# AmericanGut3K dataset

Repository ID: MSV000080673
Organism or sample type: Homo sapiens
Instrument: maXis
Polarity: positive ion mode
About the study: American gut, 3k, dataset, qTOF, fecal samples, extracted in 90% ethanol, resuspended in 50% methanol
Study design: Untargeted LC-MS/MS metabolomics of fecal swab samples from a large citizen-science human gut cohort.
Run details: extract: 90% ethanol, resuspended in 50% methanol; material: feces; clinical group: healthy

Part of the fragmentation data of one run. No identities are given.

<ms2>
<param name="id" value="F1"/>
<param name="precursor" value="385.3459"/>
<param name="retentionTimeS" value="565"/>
<Mz>82.0720 97.0637 98.0689 109.0645 131.0902 165.1660 191.1419 205.1587 214.1680 233.2272 338.3460 341.1939 342.2744 366.2120 371.2330 383.2816 383.3054 385.3494</Mz>
<i>5 23 5 12 5 4 7 5 5 5 36 9 7 5 5 8 7 100</i>
</ms2>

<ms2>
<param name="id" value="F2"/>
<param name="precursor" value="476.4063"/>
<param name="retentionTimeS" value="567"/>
<Mz>84.9534 98.9832 116.9927 121.0138 137.0058 153.0081 155.0203 171.0147 191.1770 267.1686 311.1372 312.2931 382.6547 391.3074 435.3618 473.3137 474.2635 474.3173</Mz>
<i>6 100 11 16 21 18 19 23 7 10 6 5 8 7 21 5 6 9</i>
</ms2>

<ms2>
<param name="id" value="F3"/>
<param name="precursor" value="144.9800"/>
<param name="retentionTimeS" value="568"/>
<Mz>99.9455 121.9658 122.9678 131.9624 144.9819</Mz>
<i>10 100 6 26 17</i>
</ms2>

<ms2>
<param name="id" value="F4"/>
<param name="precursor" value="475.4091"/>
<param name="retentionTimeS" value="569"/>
<Mz>80.9742 98.9838 108.0909 116.9974 121.0150 137.0077 155.0008 155.0220 171.0139 205.1119 223.1196 239.1144 267.1710 391.3055 435.3627 436.3567 473.2700 473.3017</Mz>
<i>5 100 5 13 8 16 5 15 29 6 10 6 13 8 21 6 9 16</i>
</ms2>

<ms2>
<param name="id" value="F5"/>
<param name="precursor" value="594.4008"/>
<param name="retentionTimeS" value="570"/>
<Mz>227.2027 255.2360 283.2706 297.0867 298.0735 299.0655 310.3122 414.2538 433.2953 434.3034 529.2217 577.2098 591.3716 591.4346 591.9361 592.4064 592.5027 594.4082</Mz>
<i>14 7 13 8 8 8 11 6 17 15 6 6 10 8 20 8 8 100</i>
</ms2>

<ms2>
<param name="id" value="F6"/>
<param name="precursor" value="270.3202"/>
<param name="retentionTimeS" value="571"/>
<Mz>81.0675 83.0858 85.0980 87.0429 112.1231 113.1305 186.0009 186.1983 213.1306 226.2472 268.2657</Mz>
<i>42 62 65 57 77 62 77 100 52 62 72</i>
</ms2>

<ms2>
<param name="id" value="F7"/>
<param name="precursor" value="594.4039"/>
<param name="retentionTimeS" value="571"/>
<Mz>227.1994 233.1487 240.9853 245.1030 247.0139 255.2049 255.2305 282.0547 283.2673 310.2955 311.2942 331.1801 334.1939 433.2953 453.2426 521.3912 591.9254 594.4099</Mz>
<i>20 9 11 8 7 8 16 8 11 8 11 9 11 16 10 8 9 100</i>
</ms2>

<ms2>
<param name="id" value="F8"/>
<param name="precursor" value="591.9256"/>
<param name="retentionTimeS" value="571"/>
<Mz>87.0450 101.0575 215.1448 227.2033 284.0793 298.9909 300.9946 309.3257 310.3120 310.3412 311.3146 433.2935 529.3505 588.9343 589.3604 589.4324 589.5496 591.9315</Mz>
<i>17 18 21 45 19 18 24 44 100 18 28 37 18 20 26 27 25 21</i>
</ms2>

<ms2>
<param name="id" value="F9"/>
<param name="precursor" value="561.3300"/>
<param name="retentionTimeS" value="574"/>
<Mz>124.0889 183.0640 227.2014 238.9647 253.2800 264.2687 281.3006 282.2780 299.3072 310.3117 391.2926 469.3145 516.3240 544.5093 558.3800 558.4811 559.3834 559.5153</Mz>
<i>17 13 19 13 17 26 12 58 11 88 11 12 12 13 16 12 100 22</i>
</ms2>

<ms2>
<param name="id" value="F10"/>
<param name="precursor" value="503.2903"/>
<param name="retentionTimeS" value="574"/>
<Mz>81.0730 87.0413 101.0545 135.0811 135.0988 175.1272 218.0319 249.1899 301.7928 338.1481 371.2354 457.2817 458.4748 459.4826 476.3892 501.2866 501.3352 503.2848</Mz>
<i>13 8 7 6 16 5 10 6 5 7 5 7 9 6 5 8 21 100</i>
</ms2>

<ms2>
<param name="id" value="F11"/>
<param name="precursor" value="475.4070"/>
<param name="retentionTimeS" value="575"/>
<Mz>98.9835 137.0110 153.9966 155.0237 171.0135 173.0109 222.1110 223.1125 267.1689 286.1198 363.1696 385.7423 435.3694 436.3552 457.2257 472.2986 473.3097 475.4040</Mz>
<i>100 11 6 12 12 6 6 9 12 9 7 8 17 11 7 6 18 55</i>
</ms2>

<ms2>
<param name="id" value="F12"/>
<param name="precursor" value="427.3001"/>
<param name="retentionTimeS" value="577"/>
<Mz>85.0277 111.1166 119.0850 121.0599 133.0471 134.0863 141.1588 143.0849 167.0610 175.1152 181.1809 241.0470 265.2534 311.2874 366.1605 403.3650 407.2545 427.3058</Mz>
<i>10 10 6 9 6 7 8 8 7 7 10 6 9 6 6 12 9 100</i>
</ms2>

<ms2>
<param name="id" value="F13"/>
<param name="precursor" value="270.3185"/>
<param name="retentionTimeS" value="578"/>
<Mz>81.0686 85.0977 97.1038 145.1048 167.0345 230.1417 270.3182</Mz>
<i>6 7 6 4 5 4 100</i>
</ms2>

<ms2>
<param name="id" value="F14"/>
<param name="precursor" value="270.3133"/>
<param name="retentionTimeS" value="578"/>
<Mz>99.1162 138.0936 230.1359 247.0289 252.2242 270.3152</Mz>
<i>5 8 6 7 5 100</i>
</ms2>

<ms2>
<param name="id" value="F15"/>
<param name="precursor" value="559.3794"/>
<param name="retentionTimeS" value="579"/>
<Mz>83.0836 87.0460 125.0931 129.1324 137.1047 169.0803 175.1277 181.0101 229.1436 284.1765 418.2627 425.7618 515.3295 556.3586 556.4530 556.9538 557.3215 559.3788</Mz>
<i>11 13 8 11 8 7 8 8 7 7 8 7 14 9 8 9 9 100</i>
</ms2>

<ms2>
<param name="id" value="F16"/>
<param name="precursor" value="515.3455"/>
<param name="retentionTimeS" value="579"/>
<Mz>84.0461 90.0620 98.9807 133.0851 138.1257 201.1283 285.1054 352.3914 356.2898 385.2929 431.3859 475.4021 511.9691 512.3505 512.4380 512.5125 513.5059 515.3527</Mz>
<i>7 7 7 9 8 9 10 7 8 9 7 9 7 7 7 13 7 100</i>
</ms2>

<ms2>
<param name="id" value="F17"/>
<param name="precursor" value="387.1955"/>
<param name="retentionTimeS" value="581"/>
<Mz>285.1392 304.3055 327.2695 341.1964 343.2017 371.2329 372.2309 385.2570 387.1968</Mz>
<i>7 5 7 34 6 7 6 19 100</i>
</ms2>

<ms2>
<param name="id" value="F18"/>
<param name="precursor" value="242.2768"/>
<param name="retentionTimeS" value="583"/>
<Mz>85.0970 86.1016 95.0750 99.1187 107.9659 113.1330 145.0408 192.8793 199.2294</Mz>
<i>100 17 14 25 12 14 10 23 25</i>
</ms2>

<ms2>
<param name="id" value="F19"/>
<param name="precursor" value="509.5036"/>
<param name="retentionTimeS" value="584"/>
<Mz>225.2314 226.2237 236.1318 253.2654 254.2476 255.2517 271.2739 281.2999 282.2231 282.2824 283.2864 299.3013 300.3110 309.3315 310.3203 492.5036 506.3876 509.5092</Mz>
<i>6 19 5 20 84 17 14 11 6 37 14 6 8 9 10 7 5 100</i>
</ms2>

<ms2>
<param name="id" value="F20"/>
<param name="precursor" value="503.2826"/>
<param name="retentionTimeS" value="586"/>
<Mz>139.0069 157.0191 179.0711 182.1022 236.1083 249.0430 261.0304 340.0905 399.2296 406.2529 457.8098 458.4362 476.4150 477.4117 479.3972 500.3585 501.3185 503.2802</Mz>
<i>10 8 9 8 9 8 7 7 8 8 8 9 8 7 9 7 22 100</i>
</ms2>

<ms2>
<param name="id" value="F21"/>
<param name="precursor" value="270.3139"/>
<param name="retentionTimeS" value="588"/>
<Mz>123.0772 156.0099 156.0738 211.0337 225.1003 260.1906 270.3171</Mz>
<i>4 8 9 5 6 7 100</i>
</ms2>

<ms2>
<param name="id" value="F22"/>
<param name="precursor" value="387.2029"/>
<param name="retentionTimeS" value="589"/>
<Mz>111.0815 117.0923 119.0830 133.0855 168.0772 238.8796 261.2128 283.1579 295.1745 325.2110 341.1998 343.1812 346.0573 347.3078 371.1941 385.2569 385.2983 387.2010</Mz>
<i>5 7 4 7 5 4 6 6 6 6 8 5 5 5 11 25 10 100</i>
</ms2>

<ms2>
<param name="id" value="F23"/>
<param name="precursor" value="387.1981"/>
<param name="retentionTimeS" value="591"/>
<Mz>163.1173 175.0813 233.1797 251.2000 283.1489 287.2462 336.2107 338.1398 341.1893 342.1988 352.1875 368.3770 371.2397 373.8552 385.2226 385.2602 385.2911 387.2007</Mz>
<i>4 5 5 4 7 4 5 4 8 7 4 4 5 4 8 19 11 100</i>
</ms2>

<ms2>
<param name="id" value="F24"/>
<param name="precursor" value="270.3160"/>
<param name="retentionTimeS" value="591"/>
<Mz>110.1040 111.1101 125.1367 145.1004 185.0351 254.2458 268.7994 270.3174</Mz>
<i>8 5 5 7 7 9 5 100</i>
</ms2>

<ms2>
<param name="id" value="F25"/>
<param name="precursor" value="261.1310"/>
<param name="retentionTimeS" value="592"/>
<Mz>135.0771 168.9811 179.1092 190.9790 191.9035 261.1320</Mz>
<i>7 4 6 10 5 100</i>
</ms2>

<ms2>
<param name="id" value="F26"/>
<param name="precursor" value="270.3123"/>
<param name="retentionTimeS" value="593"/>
<Mz>85.1020 86.1033 87.0444 97.0988 156.1842 226.2544 234.1565 255.2537</Mz>
<i>82 85 91 100 97 70 70 61</i>
</ms2>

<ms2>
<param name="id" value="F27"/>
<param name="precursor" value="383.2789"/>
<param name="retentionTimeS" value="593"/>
<Mz>87.0427 117.0825 145.0451 145.0838 147.0490 165.0799 167.0696 168.0750 203.1286 248.2311 317.0378 338.3367 339.2577 345.2426 363.3266 367.3885 381.3278 383.2805</Mz>
<i>9 6 11 10 11 8 11 8 8 9 6 11 6 9 5 6 100 29</i>
</ms2>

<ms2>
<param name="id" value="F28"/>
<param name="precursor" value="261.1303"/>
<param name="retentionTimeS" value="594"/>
<Mz>128.0593 214.1426 233.8928 244.2048 259.1278 261.1295</Mz>
<i>9 5 8 6 12 100</i>
</ms2>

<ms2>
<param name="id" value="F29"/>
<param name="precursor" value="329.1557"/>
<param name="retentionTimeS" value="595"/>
<Mz>121.0345 123.1143 223.1384 226.9483 226.9856 228.9609 254.9543 262.0205 283.1516 295.1104 304.6811 327.1054 327.1378 327.1786 329.1565</Mz>
<i>9 8 10 9 18 11 8 6 7 6 13 8 8 8 100</i>
</ms2>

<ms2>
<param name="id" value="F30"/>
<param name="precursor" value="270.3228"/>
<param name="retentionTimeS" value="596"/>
<Mz>159.0895 225.1133 254.2496</Mz>
<i>100 70 78</i>
</ms2>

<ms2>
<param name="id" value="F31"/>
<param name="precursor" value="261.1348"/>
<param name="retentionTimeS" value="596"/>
<Mz>107.9644 206.1192</Mz>
<i>68 100</i>
</ms2>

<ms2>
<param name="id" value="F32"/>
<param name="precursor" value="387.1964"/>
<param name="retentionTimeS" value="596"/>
<Mz>227.0273 270.7091 299.0403 328.3907 338.1021 341.1644 341.1935 353.7880 385.2199 385.2659 387.1953</Mz>
<i>7 6 6 7 4 3 9 5 8 19 100</i>
</ms2>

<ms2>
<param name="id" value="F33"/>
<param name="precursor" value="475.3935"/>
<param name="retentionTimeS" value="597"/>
<Mz>98.9858 121.0133 137.0076 137.1299 171.0151 172.0130 217.1236 221.2073 278.2275 300.7998 311.3124 338.2340 435.3610 459.2815 472.4945 473.2770 473.3228 475.3980</Mz>
<i>52 8 22 8 8 8 8 8 9 8 10 8 37 13 11 24 35 100</i>
</ms2>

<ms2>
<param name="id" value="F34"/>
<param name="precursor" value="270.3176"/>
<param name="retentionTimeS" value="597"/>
<Mz>101.0613 113.1368 207.1194 270.3174</Mz>
<i>4 4 3 100</i>
</ms2>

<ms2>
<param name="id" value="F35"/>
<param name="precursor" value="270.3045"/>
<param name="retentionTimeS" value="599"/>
<Mz>121.0973 141.1606 227.2554 254.2575</Mz>
<i>89 100 68 57</i>
</ms2>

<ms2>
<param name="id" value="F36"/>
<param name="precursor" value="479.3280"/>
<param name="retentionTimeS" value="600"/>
<Mz>82.9378 85.0984 97.0238 98.9868 124.9362 126.0633 134.9388 177.1145 267.1700 285.3057 311.1407 352.1675 358.7788 435.3796 460.2882 476.5252 477.4380 479.3238</Mz>
<i>6 6 6 23 11 7 6 9 16 6 9 6 9 13 6 7 10 100</i>
</ms2>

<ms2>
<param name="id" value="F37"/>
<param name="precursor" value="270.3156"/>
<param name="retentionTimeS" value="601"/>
<Mz>85.1033 86.1031 99.1170 113.0989 127.1132 129.1448 227.2544 254.2537 270.3181</Mz>
<i>4 4 6 4 5 4 5 4 100</i>
</ms2>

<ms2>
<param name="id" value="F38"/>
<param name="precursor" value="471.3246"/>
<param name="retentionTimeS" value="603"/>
<Mz>81.0675 169.1037 171.0108 221.9584 303.0268 319.2017 337.2702 369.3434 401.3195 426.3431 426.8911 431.7919 468.3537 468.3900 468.9870 469.1980 469.3689 471.3283</Mz>
<i>4 6 5 5 3 3 5 5 7 4 4 5 5 6 3 5 7 100</i>
</ms2>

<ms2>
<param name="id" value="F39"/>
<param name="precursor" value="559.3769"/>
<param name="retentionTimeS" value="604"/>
<Mz>87.0424 117.0915 197.1144 235.1563 262.9593 309.3532 345.1923 359.2091 371.2393 379.2814 511.4002 515.3224 516.3301 544.5340 556.3695 556.4186 557.3790 559.3817</Mz>
<i>13 8 8 9 11 9 9 10 13 10 9 9 11 11 16 11 22 100</i>
</ms2>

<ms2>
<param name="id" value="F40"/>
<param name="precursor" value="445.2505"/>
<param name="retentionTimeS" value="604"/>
<Mz>107.9629 118.9699 132.9803 161.0797 169.0360 183.0627 189.1596 193.1935 287.1506 301.3729 309.0012 341.1940 353.2280 417.2538 442.4086 443.2635 443.3004 443.3333</Mz>
<i>17 19 14 11 15 14 16 12 13 16 13 14 12 13 13 31 100 69</i>
</ms2>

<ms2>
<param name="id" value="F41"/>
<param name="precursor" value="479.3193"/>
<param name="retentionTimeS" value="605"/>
<Mz>98.9837 124.9375 133.0800 165.0692 185.1277 267.1781 310.3562 311.1397 407.1965 410.4729 422.2439 436.3517 437.3619 461.2193 476.2905 477.2966 477.4268 477.4541</Mz>
<i>100 15 21 16 20 34 30 81 16 23 15 30 29 17 20 23 17 15</i>
</ms2>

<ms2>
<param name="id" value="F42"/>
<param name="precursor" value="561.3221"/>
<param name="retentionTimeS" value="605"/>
<Mz>88.0471 157.1158 174.9725 222.9790 264.1967 282.2682 351.0031 366.2158 480.3283 511.6571 514.3519 515.2700 515.3186 559.3300 559.3837 559.5129 559.7977 561.3248</Mz>
<i>6 5 4 5 5 6 6 5 6 5 6 7 6 13 81 38 5 100</i>
</ms2>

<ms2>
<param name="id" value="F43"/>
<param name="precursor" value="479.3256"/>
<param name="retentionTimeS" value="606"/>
<Mz>80.9464 98.9820 124.9376 166.0944 243.9413 247.0814 267.1663 284.1912 299.2023 311.1301 312.1367 350.9886 368.1902 435.3752 465.3644 473.7233 477.5162 479.3239</Mz>
<i>5 15 7 6 4 5 5 7 4 10 4 4 4 5 5 4 3 100</i>
</ms2>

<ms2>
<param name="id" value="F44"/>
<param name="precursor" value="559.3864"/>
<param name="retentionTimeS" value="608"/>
<Mz>87.0457 117.0950 171.1446 174.1113 204.1283 264.1934 283.1725 304.2377 366.0785 371.1758 413.1691 431.2622 458.2776 536.3810 556.3715 557.3767 557.5320 559.3870</Mz>
<i>16 10 10 6 6 10 7 6 6 7 6 7 6 10 11 17 6 100</i>
</ms2>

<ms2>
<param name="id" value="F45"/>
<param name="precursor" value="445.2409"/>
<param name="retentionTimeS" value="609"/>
<Mz>90.9776 114.0151 125.0223 162.9118 224.0626 265.1832 276.9516 295.1981 371.1006 387.1988 387.2430 399.2551 400.2353 443.2991 443.3299 445.2420</Mz>
<i>8 8 7 4 6 6 4 4 6 4 4 8 6 17 15 100</i>
</ms2>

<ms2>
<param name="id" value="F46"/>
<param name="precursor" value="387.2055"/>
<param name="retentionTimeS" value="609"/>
<Mz>135.0756 218.1594 250.1597 283.1537 295.1878 304.9815 321.2440 341.1923 342.2010 378.1394 384.8822 385.1243 385.2010 385.2766</Mz>
<i>11 15 15 16 16 11 22 64 19 11 10 18 19 100</i>
</ms2>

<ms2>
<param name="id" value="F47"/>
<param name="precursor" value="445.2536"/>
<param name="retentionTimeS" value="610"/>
<Mz>128.9582 157.0264 161.8693 173.1325 245.0615 295.1892 297.2793 299.1586 307.0410 309.2789 335.2640 392.1258 399.2315 409.9335 443.2101 443.2990 443.3398</Mz>
<i>12 16 21 8 10 15 9 11 8 10 19 15 47 8 8 20 100</i>
</ms2>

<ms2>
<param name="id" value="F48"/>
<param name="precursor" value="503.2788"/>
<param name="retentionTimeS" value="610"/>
<Mz>117.0892 131.0370 179.1071 293.1606 335.2263 336.9869 337.0912 350.9901 360.0602 367.2083 409.2671 457.2894 458.2708 459.1606 494.8008 501.3118 501.3802 503.2856</Mz>
<i>6 3 4 4 5 4 4 4 6 5 3 3 5 4 5 4 10 100</i>
</ms2>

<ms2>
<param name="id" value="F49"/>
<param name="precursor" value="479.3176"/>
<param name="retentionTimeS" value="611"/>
<Mz>133.0836 238.1211 254.2910 282.2802 283.2707 311.1358 332.7384 362.2208 366.1717 393.2274 411.2966 412.0366 459.2842 461.4368 476.2952 476.4448 477.2495 479.3223</Mz>
<i>8 10 8 9 7 8 9 8 9 7 7 8 10 7 10 8 7 100</i>
</ms2>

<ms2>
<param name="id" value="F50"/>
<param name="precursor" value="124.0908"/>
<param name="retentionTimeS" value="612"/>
<Mz>107.0478 121.9672</Mz>
<i>100 59</i>
</ms2>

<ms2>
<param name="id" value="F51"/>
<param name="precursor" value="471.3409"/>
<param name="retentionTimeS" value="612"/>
<Mz>78.9524 153.1452 172.1369 215.1171 251.0475 296.0605 297.9145 311.3062 316.1388 352.2260 409.2121 409.3766 467.5368 468.5397 469.4184</Mz>
<i>63 77 86 71 83 94 100 63 46 89 74 51 51 51 49</i>
</ms2>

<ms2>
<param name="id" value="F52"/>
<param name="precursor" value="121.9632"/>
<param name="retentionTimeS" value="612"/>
<Mz>98.9460 121.9666</Mz>
<i>8 100</i>
</ms2>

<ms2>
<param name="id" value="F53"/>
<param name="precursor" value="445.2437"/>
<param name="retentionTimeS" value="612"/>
<Mz>106.9474 127.0751 147.0814 195.1243 246.1286 273.1127 277.9648 341.1819 341.2101 353.2373 375.1563 384.9561 399.2324 400.2621 443.1921 443.2338 443.3330 445.2412</Mz>
<i>4 4 5 4 5 7 6 4 3 4 6 5 16 10 4 6 25 100</i>
</ms2>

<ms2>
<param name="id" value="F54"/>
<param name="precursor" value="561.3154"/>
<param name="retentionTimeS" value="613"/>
<Mz>128.0688 214.1548 215.0489 239.1280 271.1535 282.2775 299.3128 403.2323 479.3191 489.1866 495.2423 515.3141 515.3483 522.9865 559.3360 559.3794 559.5165 561.3214</Mz>
<i>6 5 5 7 6 9 5 6 6 5 5 15 12 6 20 70 41 100</i>
</ms2>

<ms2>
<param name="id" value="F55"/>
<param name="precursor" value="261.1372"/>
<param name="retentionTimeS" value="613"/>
<Mz>90.9752 195.0013 204.0317 214.0120 220.0905 232.9026 259.1035</Mz>
<i>59 41 52 52 41 100 73</i>
</ms2>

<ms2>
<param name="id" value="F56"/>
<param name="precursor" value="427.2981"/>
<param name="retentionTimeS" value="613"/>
<Mz>131.1074 166.0945 216.9170 226.9467 261.1417 283.0878 284.8981 295.0907 311.2922 335.0291 386.9962 388.0574 389.2714 393.3623 410.3722 425.2780 425.3419 427.3037</Mz>
<i>4 4 4 4 5 4 7 4 7 5 5 8 5 4 3 10 6 100</i>
</ms2>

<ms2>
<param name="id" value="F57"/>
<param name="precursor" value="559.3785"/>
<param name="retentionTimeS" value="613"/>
<Mz>87.0416 105.9057 124.0907 135.1006 178.1142 183.0648 203.1293 230.9988 285.1364 457.2844 470.9883 478.9831 495.4457 501.3006 515.3081 556.3672 557.3673 559.3782</Mz>
<i>20 6 6 6 8 6 18 7 7 13 8 8 6 7 18 22 11 100</i>
</ms2>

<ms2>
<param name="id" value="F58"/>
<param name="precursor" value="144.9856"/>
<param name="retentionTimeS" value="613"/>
<Mz>121.9655 122.9691 123.9626 131.9631 144.9821</Mz>
<i>100 4 5 15 32</i>
</ms2>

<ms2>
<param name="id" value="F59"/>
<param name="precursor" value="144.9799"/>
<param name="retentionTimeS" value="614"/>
<Mz>121.9661 122.9695 131.9602 132.9673 144.9813</Mz>
<i>100 3 11 3 37</i>
</ms2>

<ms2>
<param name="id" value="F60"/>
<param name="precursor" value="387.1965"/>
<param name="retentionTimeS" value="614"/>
<Mz>87.0452 119.0869 147.1154 231.0921 237.9648 253.1443 267.1625 281.0015 283.1565 295.1885 341.0429 341.1913 355.2656 371.2159 385.2200 385.2636 387.1996</Mz>
<i>6 5 4 4 5 5 6 7 6 5 4 14 4 7 11 30 100</i>
</ms2>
